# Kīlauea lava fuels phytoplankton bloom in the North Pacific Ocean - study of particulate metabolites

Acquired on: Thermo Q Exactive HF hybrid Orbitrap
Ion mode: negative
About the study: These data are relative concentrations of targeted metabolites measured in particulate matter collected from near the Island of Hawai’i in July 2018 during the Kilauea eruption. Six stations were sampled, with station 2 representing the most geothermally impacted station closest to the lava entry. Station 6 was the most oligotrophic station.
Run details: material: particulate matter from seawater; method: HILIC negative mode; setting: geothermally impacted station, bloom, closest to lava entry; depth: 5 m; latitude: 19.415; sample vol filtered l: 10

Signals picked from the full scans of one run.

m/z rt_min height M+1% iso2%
373.608 8.98 4.3e5 - -
377.603 8.98 4.1e5 - -
106.040 9.01 8.7e5 - -
155.001 9.01 5.6e5 - -
267.010 9.04 7.4e5 - -
269.008 9.04 6.8e5 - -
61.115 9.04 4.3e5 - -
60.983 9.07 5.1e5 - -
452.828 9.09 4.4e5 30 35
266.735 9.10 3.0e6 - -
260.741 9.10 2.4e6 - -
61.115 9.10 4.1e5 - -
252.884 9.12 2.4e6 - -
162.840 9.12 1.0e6 - -
262.739 9.14 7.0e6 12 -
254.882 9.14 2.5e6 - -
394.818 9.14 6.0e5 - -
61.115 9.17 3.9e5 - -
300.684 9.20 3.8e5 - -
390.822 9.21 1.1e6 - -
169.849 9.24 1.2e6 - -
171.847 9.24 4.1e5 - -
60.983 9.26 5.2e5 - -
299.686 9.26 5.0e5 - -
90.970 9.27 9.8e5 - -
61.001 9.27 6.1e5 - -
74.993 9.30 3.8e5 - -
337.907 9.34 1.5e6 - -
339.905 9.34 6.9e5 - -
106.040 9.38 5.2e5 - -
257.734 9.38 4.9e5 - -
346.872 9.40 8.3e5 - -
60.983 9.40 6.1e5 - -
116.928 9.40 4.6e5 - -
259.732 9.40 4.3e5 - -
123.901 9.41 1.0e6 - -
348.870 9.43 7.1e5 - -
125.899 9.43 4.0e5 - -
213.784 9.44 3.7e5 - -
178.815 9.46 5.1e5 - -
176.817 9.47 3.8e5 - -
253.093 9.50 9.1e5 - -
167.836 9.53 8.7e5 - -
171.831 9.53 5.4e5 - -
333.020 9.55 6.3e5 10 105
169.833 9.56 1.1e6 - -
106.040 9.58 1.1e6 - -
107.035 9.58 4.0e5 - -
197.808 9.59 6.6e6 - -
195.811 9.59 4.9e6 - -
199.805 9.59 3.3e6 - -
160.841 9.59 1.2e6 - -
162.838 9.59 1.2e6 - -
289.070 9.62 4.9e6 11 32
141.066 9.62 4.4e6 7 -
132.867 9.64 3.6e6 - -
136.862 9.64 1.0e6 - -
215.033 9.64 8.1e5 9 40
136.891 9.64 6.8e5 - -
134.864 9.69 2.5e6 - -
134.894 9.69 2.1e6 - -
197.808 9.69 1.4e6 - -
195.811 9.69 9.7e5 - -
160.841 9.69 7.1e5 - -
162.838 9.69 5.9e5 - -
199.805 9.69 5.9e5 - -
164.839 9.69 4.8e5 - -
162.842 9.69 4.8e5 - -
155.910 9.70 1.3e6 12 73
131.889 9.70 1.3e6 - -
244.083 9.70 7.9e5 12 -
60.983 9.70 4.5e5 - -
208.934 9.72 4.3e6 - -
210.931 9.72 1.8e6 - -
237.125 9.72 6.0e5 - -
330.920 9.72 5.7e5 25 51
209.934 9.72 5.0e5 - -
258.921 9.72 4.4e5 - -
166.036 9.75 8.0e5 10 5
312.909 9.75 4.8e5 26 42
132.867 9.78 3.0e6 - -
172.957 9.78 5.0e5 - -
214.937 9.82 4.4e5 - -
129.892 9.84 1.6e6 - -
212.940 9.84 6.1e5 - -
94.924 9.87 1.3e6 - -
171.066 9.87 4.3e5 10 -
131.889 9.88 1.6e6 - -
133.886 9.88 5.6e5 - -
92.927 9.91 1.8e6 - -
152.995 9.91 6.8e5 - -
132.867 9.93 2.8e6 - -
129.892 9.93 1.6e6 - -
131.889 9.93 1.6e6 - -
61.987 9.99 1.3e6 - -
106.040 9.99 6.1e5 - -
232.925 10.01 2.2e6 - -
286.912 10.01 1.8e6 - -
288.909 10.02 7.8e5 - -
129.892 10.04 1.6e6 - -
